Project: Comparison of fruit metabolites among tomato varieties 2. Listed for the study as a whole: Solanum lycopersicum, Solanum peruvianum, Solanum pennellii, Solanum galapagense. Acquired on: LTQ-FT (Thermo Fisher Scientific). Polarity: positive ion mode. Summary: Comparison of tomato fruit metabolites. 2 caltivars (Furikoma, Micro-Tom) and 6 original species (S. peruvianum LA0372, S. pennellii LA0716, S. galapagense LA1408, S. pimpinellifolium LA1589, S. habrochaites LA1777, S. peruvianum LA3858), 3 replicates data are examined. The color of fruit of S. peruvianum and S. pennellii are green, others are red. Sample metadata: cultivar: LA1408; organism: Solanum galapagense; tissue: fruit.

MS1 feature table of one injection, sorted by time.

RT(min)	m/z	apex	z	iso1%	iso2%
14.80	281.159	1.4e4	-	-	-
14.82	248.185	2.7e4	-	-	-
14.82	163.075	2.0e4	-	-	-
14.82	416.239	1.1e4	-	-	-
14.85	332.116	2.3e4	-	-	-
14.87	248.149	5.7e4	-	-	-
14.87	343.105	3.4e4	-	-	-
14.87	299.116	2.7e4	-	-	-
14.87	294.264	2.2e4	-	-	-
14.90	377.041	5.1e4	-	-	-
14.90	252.217	1.4e4	-	-	-
14.90	382.029	1.0e4	-	-	-
14.93	1139.649	1.3e4	-	-	-
14.93	203.139	1.2e4	-	-	-
14.96	612.208	1.2e4	-	-	-
14.96	380.042	4.7e3	-	-	-
14.99	380.032	9.5e4	-	-	-
14.99	235.182	2.0e4	-	-	-
14.99	534.182	1.1e4	-	-	-
15.01	698.335	9.9e3	-	-	-
15.04	631.198	7.1e4	1	27	-
15.04	207.113	5.4e3	-	-	-
15.07	373.076	7.2e3	-	-	-
15.10	309.998	1.4e4	-	-	-
15.13	143.118	1.2e4	-	-	-
15.16	822.302	6.6e4	1	34	-
15.16	294.264	2.4e4	-	-	-
15.16	266.232	2.2e4	-	-	-
15.16	279.144	1.1e4	-	-	-
15.16	281.159	4.0e3	-	-	-
15.19	391.284	1.2e4	-	-	-
15.21	540.946	3.5e4	-	-	-
15.21	501.160	2.1e4	-	-	-
15.21	1118.721	1.8e4	-	-	-
15.21	252.217	1.3e4	-	-	-
15.21	810.935	9.9e3	-	-	-
15.21	376.045	7.9e3	-	-	-
15.21	1140.655	7.8e3	-	-	-
15.21	236.114	7.3e3	-	-	-
15.24	292.212	2.6e4	-	-	-
15.24	611.286	2.5e4	-	-	-
15.24	376.042	2.2e4	-	-	-
15.26	472.138	2.4e4	-	-	-
15.26	239.212	9.1e3	-	-	-
15.26	199.029	8.2e3	-	-	-
15.26	810.950	6.3e3	-	-	-
15.26	377.036	4.3e3	-	-	-
15.29	236.184	3.9e4	-	-	-
15.29	187.144	2.9e4	-	-	-
15.29	407.191	1.9e4	-	-	-
15.29	810.879	9.5e3	-	-	-
15.31	309.144	2.7e4	-	-	-
15.31	325.113	1.2e4	-	-	-
15.31	394.171	7.6e3	-	-	-
15.34	302.113	2.0e4	-	-	-
15.37	249.206	3.2e4	-	-	-
15.37	198.185	1.5e4	-	-	-
15.39	373.076	4.5e4	-	-	-
15.39	378.040	1.6e4	-	-	-
15.39	353.144	8.9e3	-	-	-
15.39	176.128	8.4e3	-	-	-
15.42	394.164	7.8e4	-	-	-
15.42	142.097	4.0e4	-	-	-
15.42	324.207	1.5e4	-	-	-
15.42	612.207	9.2e3	-	-	-
15.44	267.170	6.5e4	-	-	-
15.44	456.147	1.8e4	-	-	-
15.44	469.353	1.8e4	-	-	-
15.47	379.038	5.2e4	1	14	-
15.47	488.163	4.5e4	1	22	24
15.47	810.432	1.2e4	-	-	-
15.47	143.118	1.1e4	-	-	-
15.47	1146.755	5.7e3	-	-	-
15.50	176.159	2.8e4	-	-	-
15.50	256.175	1.8e4	-	-	-
15.50	308.001	1.2e4	-	-	-
15.50	355.066	1.1e4	-	-	-
15.50	199.029	7.2e3	-	-	-
15.52	373.076	9.5e4	1	16	-
15.52	177.167	6.1e4	-	-	-
15.52	284.207	3.4e4	-	-	-
15.52	380.028	1.5e4	-	-	-
15.52	239.212	8.7e3	-	-	-
15.55	392.148	3.2e4	-	-	-
15.55	198.185	1.3e4	-	-	-
15.55	1495.761	1.2e4	-	-	-
15.55	1101.661	7.9e3	-	-	-
15.58	612.249	2.9e4	-	-	-
15.58	595.213	2.6e4	-	-	-
15.63	142.098	4.2e4	-	-	-
15.63	609.291	2.7e4	-	-	-
15.63	541.281	1.4e4	-	-	-
15.66	363.092	6.4e4	-	-	-
15.66	143.118	1.0e4	-	-	-
15.69	531.170	3.6e4	-	-	-
15.69	810.397	3.0e4	-	-	-
15.72	475.213	2.2e4	-	-	-
15.72	346.132	1.9e4	-	-	-
15.72	324.163	1.3e4	-	-	-
15.74	266.233	2.8e4	-	-	-
15.74	540.946	2.1e4	-	-	-
15.74	458.186	1.9e4	-	-	-
15.74	396.186	1.8e4	-	-	-
15.77	718.200	3.8e4	-	-	-
15.77	610.273	2.7e4	-	-	-
15.77	660.158	2.6e4	-	-	-
15.79	323.160	7.0e4	-	-	-
15.79	376.042	2.1e4	-	-	-
15.79	198.185	1.1e4	-	-	-
15.79	812.419	7.6e3	-	-	-
15.85	249.206	2.9e4	-	-	-
15.85	382.029	1.3e4	-	-	-
15.85	1139.650	1.2e4	-	-	-
15.87	193.133	1.0e5	-	-	-
15.87	142.097	3.9e4	-	-	-
15.87	499.202	2.5e4	-	-	-
15.87	818.913	1.5e4	-	-	-
15.87	810.375	1.0e4	2	96	-
15.87	323.156	6.5e3	-	-	-
15.93	556.148	8.7e4	-	-	-
15.93	540.946	3.2e4	-	-	-
15.93	378.039	2.2e4	-	-	-
15.93	380.042	6.4e3	-	-	-
15.95	389.108	2.0e4	-	-	-
15.95	556.140	2.0e4	-	-	-
15.98	453.233	4.6e4	-	-	-
15.98	457.155	3.6e4	-	-	-
15.98	277.093	2.5e4	-	-	-
15.98	598.234	2.4e4	-	-	-
16.00	345.118	6.0e4	-	-	-
16.00	235.144	2.6e4	-	-	-
16.00	325.113	1.9e4	-	-	-
16.03	249.206	2.8e4	-	-	-
16.03	592.281	2.5e4	-	-	-
16.03	295.165	2.4e4	-	-	-
16.03	195.088	1.7e4	-	-	-
16.03	217.118	1.6e4	-	-	-
16.03	274.201	1.3e4	-	-	-
16.03	1119.726	1.3e4	-	-	-
16.06	235.144	7.9e4	-	-	-
16.06	575.245	2.5e4	-	-	-
16.06	407.188	2.4e4	-	-	-
16.06	381.035	1.4e4	-	-	-
16.09	405.175	4.0e4	-	-	-
16.09	142.098	3.4e4	-	-	-
16.09	294.264	2.5e4	-	-	-
16.09	469.354	2.0e4	-	-	-
16.12	236.184	4.5e4	-	-	-
16.12	424.218	3.5e4	-	-	-
16.12	245.138	1.9e4	-	-	-
16.12	491.239	1.8e4	-	-	-
16.12	540.604	6.8e3	-	-	-
16.12	250.209	5.1e3	-	-	-
16.15	407.191	9.6e4	1	17	-
16.15	380.033	9.0e4	-	-	-
16.18	468.171	5.3e4	-	-	-
16.18	224.186	1.3e4	-	-	-
16.21	142.097	4.2e4	-	-	-
16.21	822.302	3.5e4	-	-	-
16.21	470.357	6.2e3	-	-	-
16.24	609.270	6.6e4	-	-	-
16.24	249.206	2.8e4	-	-	-
16.28	309.998	1.3e4	-	-	-
16.28	1101.661	7.7e3	-	-	-
16.34	355.102	5.4e4	-	-	-
16.34	236.184	4.4e4	-	-	-
16.37	379.038	5.1e4	-	-	-
16.37	246.120	1.4e4	-	-	-
16.40	205.099	8.9e4	-	-	-
16.43	813.293	8.2e4	-	-	-
16.43	407.190	4.5e4	-	-	-
16.43	611.281	4.3e4	-	-	-
16.43	143.118	9.4e3	-	-	-
16.45	631.272	5.9e4	-	-	-
16.45	142.098	4.5e4	-	-	-
16.45	457.156	3.0e4	-	-	-
16.45	1140.656	8.7e3	-	-	-
16.48	427.197	6.0e4	-	-	-
16.48	265.144	4.3e4	-	-	-
16.48	306.170	3.2e4	-	-	-
16.48	378.039	2.4e4	-	-	-
16.51	325.113	4.6e4	-	-	-
16.54	444.208	6.2e4	1	25	-
16.54	142.097	5.2e4	-	-	-
16.54	198.185	1.9e4	-	-	-
16.57	384.132	1.6e4	-	-	-
16.60	627.156	3.6e4	-	-	-
16.60	257.186	1.7e4	-	-	-
16.62	380.036	8.4e3	-	-	-
16.65	865.334	5.5e4	-	-	-
16.65	433.166	3.1e4	-	-	-
16.65	1026.998	1.8e4	-	-	-
16.65	1103.701	1.4e4	-	-	-
16.65	1042.448	1.4e4	-	-	-
16.65	309.998	1.0e4	-	-	-
16.65	376.045	9.9e3	-	-	-
16.67	249.206	2.9e4	-	-	-
16.67	818.412	9.6e3	-	-	-
16.73	331.102	8.0e4	-	-	-
16.73	235.179	2.2e4	-	-	-
